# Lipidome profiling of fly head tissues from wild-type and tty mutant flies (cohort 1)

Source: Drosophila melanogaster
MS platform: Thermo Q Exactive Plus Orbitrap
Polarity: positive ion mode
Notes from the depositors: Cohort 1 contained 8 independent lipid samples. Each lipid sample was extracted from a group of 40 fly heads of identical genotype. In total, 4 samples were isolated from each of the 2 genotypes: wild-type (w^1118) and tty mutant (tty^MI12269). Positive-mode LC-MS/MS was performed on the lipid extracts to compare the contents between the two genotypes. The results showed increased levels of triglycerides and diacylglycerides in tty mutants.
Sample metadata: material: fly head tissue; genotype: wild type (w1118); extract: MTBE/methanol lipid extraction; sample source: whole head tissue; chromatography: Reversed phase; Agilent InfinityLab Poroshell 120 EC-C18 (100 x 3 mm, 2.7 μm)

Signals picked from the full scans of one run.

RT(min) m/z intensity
16.72 906.777 8.7e4
16.74 935.848 1.2e5
16.74 608.634 5.8e4
16.75 922.843 5.2e4
16.77 949.898 4.5e5
16.77 930.849 2.7e5
16.77 652.603 2.5e5
16.77 914.817 2.3e5
16.77 974.910 2.3e5
16.77 869.757 2.0e5
16.77 907.773 1.6e5
16.77 840.792 1.5e5
16.77 797.744 1.4e5
16.77 563.916 1.4e5
16.77 775.754 1.1e5
16.77 895.772 8.9e4
16.77 368.264 8.6e4
16.77 402.227 8.5e4
16.77 380.280 7.7e4
16.77 366.264 6.7e4
16.77 710.630 5.7e4
16.77 792.781 5.6e4
16.77 388.212 5.4e4
16.77 808.775 2.9e5
16.77 500.371 2.8e5
16.77 928.833 1.4e5
16.77 684.203 1.4e5
16.77 636.580 1.2e5
16.77 397.383 1.0e5
16.77 830.802 7.7e4
16.77 859.757 7.2e4
16.77 365.320 6.1e4
16.77 646.011 5.7e4
16.77 779.695 5.3e4
16.77 729.562 5.2e4
16.78 948.859 5.0e4
16.85 916.833 3.6e5
16.85 799.679 7.1e4
16.85 896.775 6.0e4
16.86 834.791 5.3e5
16.89 671.574 2.7e5
16.89 917.836 2.5e5
16.89 395.367 1.1e5
16.89 879.742 5.0e4
16.89 836.798 9.1e4
16.89 855.812 5.5e4
16.93 860.807 4.4e5
16.93 668.625 2.8e5
16.93 950.902 1.6e5
16.93 825.765 1.0e5
16.93 681.627 8.5e4
16.94 579.535 8.3e4
16.95 908.855 1.2e5
16.96 949.899 4.0e5
16.96 964.918 1.5e5
16.96 663.598 1.1e5
16.96 862.814 7.1e4
16.96 690.619 8.5e4
16.96 810.755 5.6e4
17.00 377.321 4.2e5
17.00 963.915 3.9e5
17.00 974.911 1.7e5
17.02 683.574 5.0e5
17.02 883.773 4.7e5
17.02 309.258 2.5e5
17.02 706.650 1.9e5
17.02 886.822 1.7e5
17.02 988.927 1.6e5
17.02 692.634 1.1e5
17.02 868.824 6.8e4
17.02 537.916 5.7e4
17.02 393.315 5.4e4
17.02 605.551 5.3e4
17.02 942.849 5.1e4
17.02 826.698 5.1e4
17.08 910.791 1.3e5
17.09 930.849 5.1e5
17.10 853.726 2.3e5
17.10 867.821 2.1e5
17.10 909.788 1.7e5
17.10 825.695 1.1e5
17.10 897.788 1.1e5
17.10 325.289 6.2e4
17.10 315.232 5.1e4
17.11 383.367 4.6e5
17.11 311.273 1.1e5
17.11 654.619 9.6e4
17.11 956.864 8.6e4
17.11 976.926 8.0e4
17.12 827.711 1.5e5
17.12 708.666 1.4e5
17.12 851.711 6.5e4
17.12 825.773 5.9e4
17.12 800.682 5.7e4
17.13 685.590 5.4e5
17.13 836.807 3.5e5
17.13 384.361 5.3e4
17.14 636.666 5.0e4
17.19 668.635 1.1e5
17.21 867.778 7.4e4
17.21 669.638 4.9e4
17.27 889.841 3.3e5
17.27 945.868 9.8e4
17.29 704.713 1.9e5
17.31 691.673 9.0e4
17.32 694.650 5.2e5
17.32 888.838 4.7e5
17.32 703.709 3.2e5
17.32 689.694 9.1e4
17.32 313.289 7.3e4
17.32 893.794 6.6e4
17.32 687.678 5.6e4
17.32 386.378 5.0e4
17.33 911.804 1.6e5
17.33 944.864 1.4e5
17.33 1026.996 1.2e5
17.33 976.927 9.1e4
17.33 990.943 9.1e4
17.33 658.652 8.1e4
17.33 371.367 7.0e4
17.36 937.820 6.0e4
17.36 915.857 4.9e4
17.40 914.854 6.0e4
17.51 555.890 1.1e5
17.51 407.045 5.9e4
17.53 796.739 7.6e4
17.54 920.865 4.8e5
17.54 678.619 3.6e5
17.54 881.757 2.4e5
17.54 958.880 2.1e5
17.54 710.681 2.0e5
17.54 372.319 1.9e5
17.54 984.896 1.1e5
17.54 730.575 1.0e5
17.54 894.848 9.6e4
17.54 718.539 8.7e4
17.54 879.742 8.2e4
17.54 869.794 7.3e4
17.54 742.539 7.2e4
17.54 416.243 6.8e4
17.54 318.191 6.7e4
17.54 448.349 6.6e4
17.54 806.724 5.8e4
17.54 649.592 5.5e4
17.54 534.886 5.4e4
17.54 341.305 5.1e4
17.54 353.175 5.1e4
17.54 825.770 5.0e4
17.54 664.697 5.0e4
17.55 864.838 5.2e5
17.55 855.743 1.7e5
17.55 332.149 1.4e5
17.55 661.592 7.1e4
17.55 368.264 6.6e4
17.55 664.612 5.3e4
17.56 809.743 7.7e4
17.56 698.255 5.7e4
17.56 759.223 5.2e4
17.56 788.545 5.1e4
17.57 946.880 4.0e5
17.57 883.772 5.3e4
17.58 683.574 7.3e4
17.60 563.916 1.0e5
17.60 1129.069 1.0e5
17.60 591.571 6.1e4
17.60 947.884 2.7e5
17.60 892.861 1.9e5
17.60 832.241 5.4e4
17.60 740.523 5.4e4
17.61 758.570 5.0e4
17.62 1127.063 2.5e5
17.62 728.559 7.0e4
17.62 745.558 5.5e4
17.63 895.809 1.2e5
17.63 716.523 7.4e4
17.63 420.296 5.0e4
17.64 399.390 4.3e5
17.64 724.697 2.4e5
17.64 447.347 2.0e5
17.64 435.315 7.6e4
17.64 973.899 6.9e4
17.64 708.666 5.0e4
17.65 315.123 2.0e5
17.65 684.203 9.1e4
17.65 479.393 9.0e4
17.65 703.628 8.3e4
17.65 507.424 6.6e4
17.66 304.248 2.0e5
17.66 327.008 1.2e5
17.66 699.676 9.4e4
17.66 361.184 5.9e4
17.66 861.956 5.6e4
17.67 308.280 7.4e4
17.67 400.393 5.4e4
17.68 916.870 3.3e5
17.68 908.865 2.4e5
17.68 972.896 9.5e4
17.69 566.913 1.3e5
17.69 376.342 6.8e4
17.69 425.362 5.2e4
